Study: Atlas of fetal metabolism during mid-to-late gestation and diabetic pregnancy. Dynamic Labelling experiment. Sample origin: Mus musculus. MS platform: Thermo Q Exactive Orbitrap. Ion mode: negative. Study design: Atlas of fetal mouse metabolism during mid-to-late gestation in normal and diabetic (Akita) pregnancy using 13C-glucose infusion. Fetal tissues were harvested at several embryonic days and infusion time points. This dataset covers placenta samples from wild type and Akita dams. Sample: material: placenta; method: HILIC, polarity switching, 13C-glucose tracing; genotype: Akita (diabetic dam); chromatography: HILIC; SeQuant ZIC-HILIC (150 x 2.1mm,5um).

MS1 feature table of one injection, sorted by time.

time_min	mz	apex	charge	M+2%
9.60	178.932	1.4e4	-	-
9.60	144.974	1.4e4	-	-
9.60	156.954	1.2e4	-	-
9.60	436.843	8.5e3	-	-
9.66	206.966	1.1e5	-	-
9.66	208.933	5.3e4	-	-
9.66	228.948	5.0e4	-	-
9.66	286.911	3.1e4	-	-
9.66	268.941	2.9e4	-	-
9.66	210.930	2.3e4	-	-
9.66	423.991	2.3e4	-	-
9.66	322.043	1.9e4	-	-
9.66	166.060	1.8e4	-	-
9.66	94.982	1.7e4	-	-
9.66	314.885	9.1e3	-	-
9.72	210.971	1.9e5	-	-
9.72	287.952	6.9e4	-	-
9.72	270.938	6.4e4	-	-
9.72	138.986	5.2e4	-	-
9.72	198.953	5.1e4	-	-
9.72	366.925	5.1e4	-	-
9.72	209.974	4.4e4	-	-
9.72	289.948	3.1e4	-	-
9.72	205.034	2.7e4	-	-
9.72	348.915	2.2e4	-	-
9.72	192.960	2.1e4	-	-
9.72	290.945	2.1e4	-	-
9.72	269.941	1.7e4	-	-
9.72	365.929	1.4e4	-	-
9.77	303.082	2.0e5	-	-
9.77	288.958	1.5e5	-	-
9.77	236.022	1.4e5	-	-
9.77	285.072	1.3e5	-	-
9.77	366.935	1.2e5	-	-
9.77	282.952	7.6e4	-	-
9.77	313.003	6.5e4	-	-
9.77	478.085	5.7e4	-	-
9.77	105.018	5.4e4	-	-
9.77	262.962	4.7e4	-	-
9.77	681.069	3.2e4	-	-
9.77	166.973	2.7e4	-	-
9.77	204.998	2.6e4	-	-
9.77	116.981	1.9e4	-	-
9.77	152.985	1.7e4	-	-
9.77	184.060	1.4e4	-	-
9.77	103.039	1.3e4	-	-
9.83	338.047	1.8e5	-	-
9.83	351.055	1.4e5	-	-
9.83	306.075	1.3e5	-	-
9.83	775.057	1.1e5	-	-
9.83	649.097	1.1e5	-	-
9.83	665.065	1.0e5	-	-
9.83	332.029	9.0e4	-	-
9.83	296.062	8.7e4	-	-
9.83	138.969	7.5e4	-	-
9.83	246.061	6.3e4	-	-
9.83	318.093	4.8e4	-	-
9.83	398.014	4.3e4	-	-
9.83	158.081	3.9e4	-	-
9.83	254.077	3.9e4	-	-
9.83	693.063	3.9e4	-	-
9.83	610.054	3.9e4	-	-
9.83	294.034	3.7e4	-	-
9.83	767.243	2.3e4	-	-
9.83	211.995	2.3e4	-	-
9.83	131.035	2.2e4	-	-
9.83	120.936	2.2e4	-	-
9.83	868.290	1.7e4	-	-
9.83	144.065	1.5e4	-	-
9.83	96.954	1.5e4	-	-
9.83	155.106	1.5e4	-	-
9.83	169.086	1.4e4	-	-
9.83	155.070	1.3e4	-	-
9.83	99.007	1.3e4	-	-
9.83	114.957	1.3e4	-	-
9.83	125.096	1.2e4	-	-
9.83	150.000	1.1e4	-	-
9.83	297.242	1.1e4	-	-
9.83	105.054	1.1e4	-	-
9.88	275.087	1.1e5	-	-
9.88	611.090	9.2e4	-	-
9.88	291.082	7.9e4	-	-
9.88	671.079	5.7e4	-	-
9.88	97.958	5.6e4	-	-
9.88	797.039	5.4e4	1	-
9.88	699.070	5.0e4	-	-
9.88	667.062	4.8e4	-	-
9.88	96.962	4.1e4	-	-
9.88	145.050	3.5e4	-	-
9.88	326.042	3.5e4	-	-
9.88	232.882	3.4e4	-	-
9.88	819.020	3.4e4	-	-
9.88	476.069	3.3e4	-	-
9.88	254.990	3.1e4	-	-
9.88	380.013	3.0e4	-	-
9.88	315.040	1.9e4	-	-
9.88	199.006	1.6e4	-	-
9.88	269.211	1.5e4	-	-
9.88	192.021	1.3e4	-	-
9.88	132.866	1.3e4	-	-
9.88	461.158	1.1e4	-	-
9.88	125.899	1.1e4	-	-
9.93	158.933	1.7e5	-	-
9.93	319.565	1.4e5	-	-
9.93	224.905	1.3e5	-	-
9.93	194.926	1.2e5	-	-
9.93	139.005	1.0e5	-	-
9.93	260.872	8.9e4	-	-
9.93	194.935	8.9e4	-	-
9.93	238.890	7.4e4	-	-
9.93	98.963	7.2e4	-	-
9.93	325.518	5.1e4	-	-
9.93	270.924	5.0e4	-	-
9.93	264.898	4.9e4	-	-
9.93	134.914	4.5e4	-	-
9.93	218.904	4.3e4	-	-
9.93	308.047	4.3e4	-	-
9.93	652.043	4.3e4	-	-
9.93	243.061	4.0e4	-	-
9.93	395.086	3.6e4	-	-
9.93	238.900	3.4e4	-	-
9.93	234.912	2.8e4	-	-
9.93	240.879	2.3e4	-	-
9.93	136.990	1.4e4	-	-
9.99	247.056	5.3e4	-	-
9.99	229.045	5.0e4	-	-
9.99	273.037	4.7e4	-	-
9.99	175.997	4.7e4	-	-
9.99	330.869	2.7e4	-	-
9.99	236.911	2.7e4	-	-
9.99	258.893	2.1e4	-	-
9.99	849.245	1.8e4	-	-
10.05	208.933	8.9e4	-	-
10.05	246.897	1.2e4	-	-
10.10	264.907	4.4e4	-	-
10.10	238.928	1.9e4	-	-
10.10	220.917	1.8e4	-	-
10.10	280.881	1.6e4	-	-
10.10	436.843	1.2e4	-	-
10.10	286.889	1.1e4	-	-
10.10	300.884	1.1e4	-	-
10.10	352.019	1.1e4	-	-
10.10	386.845	9.5e3	-	-
10.10	201.985	8.1e3	-	-
10.16	304.900	3.3e4	-	-
10.16	198.935	3.0e4	-	-
10.16	370.871	2.6e4	-	-
10.16	258.902	2.1e4	-	-
10.16	240.888	2.0e4	-	-
10.16	196.927	1.9e4	-	-
10.16	929.296	1.5e4	-	-
10.16	216.927	1.3e4	-	-
10.16	330.879	9.4e3	-	-
10.16	253.905	8.4e3	-	-
10.16	422.842	7.7e3	-	-
10.16	154.049	7.3e3	-	-
10.16	413.958	6.8e3	-	-
10.22	336.015	1.3e5	-	-
10.22	224.914	9.3e4	-	-
10.22	174.953	5.8e4	-	-
10.22	773.195	4.3e4	-	-
10.22	196.027	4.1e4	-	-
10.22	156.943	4.0e4	-	-
10.22	166.016	3.6e4	-	-
10.22	357.996	2.1e4	-	-
10.22	286.012	1.6e4	-	-
10.22	156.950	1.4e4	-	-
10.22	167.943	1.3e4	-	-
10.22	307.150	1.1e4	-	-
10.22	119.033	8.3e3	-	-
10.22	326.850	7.8e3	-	-
10.22	456.833	7.2e3	-	-
10.28	173.956	9.0e4	1	-
10.28	275.016	6.7e4	-	-
10.28	989.316	5.2e4	1	-
10.28	625.183	4.3e4	-	-
10.28	292.890	3.3e4	-	-
10.28	267.957	1.2e4	-	-
10.28	144.055	9.1e3	-	-
10.28	221.080	8.0e3	-	-
10.28	321.894	7.3e3	-	-
10.34	607.077	1.9e5	1	19
10.34	610.087	1.9e5	1	-
10.34	648.031	1.2e5	1	-
10.34	220.504	6.4e4	-	-
10.34	304.540	6.2e4	-	-
10.34	303.035	5.9e4	-	-
10.34	670.013	5.5e4	-	-
10.34	691.994	3.1e4	-	-
10.34	629.059	2.3e4	-	-
10.34	632.069	2.0e4	-	-
10.34	234.913	1.5e4	-	-
10.34	293.898	1.1e4	-	-
10.34	343.062	1.1e4	-	-
10.34	136.935	8.8e3	-	-
10.34	208.096	8.7e3	-	-
10.34	260.128	8.7e3	-	-
10.34	96.991	8.6e3	-	-
10.34	153.091	7.9e3	-	-
10.39	402.993	8.5e4	-	-
10.39	463.997	7.5e4	-	-
10.39	362.049	7.1e4	-	-
10.39	290.967	6.6e4	-	-
10.39	504.941	5.6e4	-	-
10.39	485.979	3.5e4	-	-
10.39	526.922	3.0e4	-	-
10.39	507.960	2.5e4	-	-
10.45	211.000	2.5e4	-	-
10.45	774.197	1.6e4	-	-
10.45	323.027	1.5e4	-	-
10.45	206.910	8.5e3	-	-
10.51	113.013	4.4e4	-	-
10.57	356.385	1.8e5	3	-
10.57	162.892	5.5e4	-	-
10.57	160.891	3.6e4	-	-
10.57	304.059	3.4e4	-	-
10.57	159.892	3.3e4	-	-
10.57	156.893	3.2e4	-	-
10.57	242.872	2.6e4	-	-
10.57	161.892	2.2e4	-	-
10.57	164.894	2.1e4	-	-
10.57	236.869	2.1e4	-	-
10.57	177.091	1.2e4	-	-
10.57	347.986	1.1e4	-	-
10.57	229.934	1.0e4	-	-
10.57	218.909	9.2e3	-	-
10.63	85.028	1.3e5	-	-
10.63	130.997	5.6e4	-	-
10.63	191.030	4.9e4	-	-
10.63	169.010	4.5e4	-	-
10.63	158.891	2.2e4	-	-
10.63	86.031	2.2e4	-	-
10.63	402.009	1.9e4	-	-
10.63	146.986	1.2e4	-	-
10.63	360.868	7.8e3	-	-
10.68	195.032	1.4e5	1	-
10.68	147.028	9.5e4	-	-
10.68	481.975	9.4e4	-	-
10.68	175.023	8.6e4	-	-
10.68	230.985	8.0e4	-	-
10.68	274.975	7.9e4	-	-
10.68	340.946	7.7e4	-	-
10.68	293.996	7.0e4	-	-
10.68	372.969	5.2e4	-	-
10.68	332.959	4.3e4	-	-
10.68	380.939	4.1e4	-	-
10.68	157.013	4.0e4	-	-
10.68	154.997	3.7e4	-	-
10.68	376.923	3.6e4	-	-
10.68	145.050	3.3e4	-	-
10.68	148.982	3.2e4	-	-
10.68	354.941	2.9e4	-	-
10.68	250.956	2.7e4	-	-
10.68	122.034	1.7e4	-	-
10.68	127.038	1.2e4	-	-
10.68	186.077	1.2e4	-	-
10.68	338.003	1.1e4	-	-
10.68	157.060	9.4e3	-	-
10.68	94.028	8.2e3	-	-
10.74	132.922	3.0e4	-	-
10.74	386.032	2.5e4	-	-
10.80	304.077	1.2e5	-	-
10.80	259.021	7.9e4	-	-
10.80	286.067	6.6e4	-	-
10.80	241.011	2.1e4	-	-
10.85	260.891	1.0e5	-	-
10.85	740.184	9.3e4	-	-
10.85	238.909	6.5e4	-	-
10.85	168.989	6.2e4	-	-
10.85	240.869	6.0e4	-	-
10.85	369.588	5.6e4	-	-
10.85	238.869	4.3e4	-	-
10.85	237.870	4.0e4	-	-
10.85	354.894	3.7e4	-	-
10.85	234.871	3.5e4	-	-
10.85	366.989	3.3e4	-	-
10.85	363.979	3.3e4	-	-
10.85	220.898	3.3e4	-	-
10.85	382.951	2.7e4	-	-
10.85	239.870	2.5e4	-	-
10.85	171.999	1.6e4	-	-
10.85	480.928	1.6e4	-	-
10.85	276.865	1.6e4	-	-
10.85	194.913	1.4e4	-	-
10.91	264.951	1.6e5	-	-
10.91	554.084	4.2e4	-	-
10.91	166.974	3.9e4	-	-
10.91	615.089	3.1e4	1	-
10.91	308.915	1.6e4	-	-
10.91	145.013	1.5e4	-	-
10.97	286.933	2.5e4	-	-
10.97	422.842	1.1e4	-	-
10.97	322.883	1.0e4	-	-
10.97	330.896	9.2e3	-	-
10.97	151.050	8.2e3	-	-
10.97	129.999	7.5e3	-	-
11.08	201.134	1.3e5	1	-
11.08	368.997	9.3e4	1	-
11.08	306.075	2.7e4	-	-
11.08	236.920	1.5e4	-	-
11.08	178.053	8.3e3	-	-
11.08	136.935	7.8e3	-	-
11.14	215.055	8.1e3	-	-
11.14	177.894	7.7e3	-	-
11.19	484.046	4.6e4	-	-
11.19	286.911	2.2e4	-	-
11.19	307.994	1.7e4	-	-
11.19	818.258	1.5e4	-	-
11.19	224.082	1.1e4	-	-
11.19	198.077	8.0e3	-	-
11.26	208.933	4.0e4	-	-
11.26	210.930	1.7e4	-	-
11.26	246.056	1.3e4	-	-
11.26	180.925	1.1e4	-	-
11.26	103.002	7.2e3	-	-
11.31	432.969	5.3e4	-	-
11.31	122.034	1.9e4	-	-
11.31	270.887	1.9e4	-	-
11.31	246.897	1.8e4	-	-
11.31	161.092	1.3e4	-	-
11.31	152.045	7.8e3	-	-
11.37	134.893	1.1e5	-	-
11.37	133.013	1.0e5	-	-
11.37	346.054	7.6e4	-	-
11.37	146.044	5.7e4	-	-
11.37	145.060	5.3e4	-	-
11.37	99.924	4.8e4	-	-
11.37	189.123	4.5e4	-	-
11.37	402.993	3.9e4	-	-
11.37	118.049	3.9e4	-	-
11.37	286.059	3.4e4	-	-
11.37	175.023	3.4e4	-	-
11.37	601.006	3.3e4	-	-
11.37	362.049	2.9e4	-	-
11.37	215.031	2.8e4	-	-
11.37	126.002	2.7e4	-	-
11.37	622.988	2.2e4	-	-
11.37	585.044	2.2e4	-	-
11.37	94.976	2.0e4	-	-
11.37	323.027	1.9e4	-	-
11.37	119.033	9.5e3	-	-
11.43	497.063	1.5e5	-	-
11.43	114.933	1.2e5	-	-
11.43	192.910	1.2e5	-	-
11.43	196.902	1.0e5	-	-
11.43	273.882	8.9e4	-	-
11.43	118.925	6.3e4	-	-
11.43	176.894	5.3e4	-	-
11.43	350.859	5.0e4	-	-
11.43	543.963	4.2e4	-	-
11.43	274.880	3.7e4	-	-
11.43	442.015	3.6e4	-	-
11.43	136.890	3.5e4	-	-
11.43	178.902	2.7e4	-	-
11.43	565.944	2.5e4	-	-
11.43	138.909	1.9e4	-	-
11.43	189.040	1.6e4	-	-
11.43	177.902	1.5e4	-	-
11.43	156.919	1.5e4	-	-
11.43	244.873	1.5e4	-	-
11.43	286.889	1.4e4	-	-
11.43	166.045	1.3e4	-	-
11.43	171.073	1.3e4	-	-
11.43	316.891	1.3e4	-	-
11.43	135.893	1.0e4	-	-
11.43	141.054	9.6e3	-	-
11.43	215.064	8.7e3	-	-
11.48	110.938	1.1e4	-	-
11.48	145.982	1.1e4	-	-
11.54	259.021	7.1e4	-	-
11.54	168.989	4.2e4	-	-
11.54	136.941	3.0e4	-	-
11.54	145.050	2.4e4	-	-
11.54	382.951	2.4e4	-	-
11.54	237.098	1.5e4	-	-
11.54	288.908	1.1e4	-	-
11.54	116.078	8.4e3	-	-
11.54	99.007	7.3e3	-	-
11.65	221.081	9.8e3	-	-
11.71	204.912	1.5e5	-	-
11.71	138.940	4.3e4	-	-
11.71	171.959	3.9e4	-	-
11.71	237.931	3.3e4	-	-
11.71	293.898	1.7e4	-	-
11.71	359.890	1.2e4	-	-
11.71	456.833	1.1e4	-	-
11.71	136.039	9.5e3	-	-
11.71	320.873	8.1e3	-	-
11.77	244.904	1.3e5	-	-
11.77	310.876	9.8e4	-	-
11.77	128.070	5.9e4	-	-
11.77	187.144	4.4e4	-	-
11.77	416.840	3.5e4	-	-
11.77	326.850	2.4e4	-	-
11.77	156.950	1.9e4	-	-
11.77	393.955	1.7e4	-	-
11.77	366.842	1.7e4	-	-
11.77	96.987	1.5e4	-	-
11.77	206.910	1.1e4	-	-
11.77	359.869	9.3e3	-	-
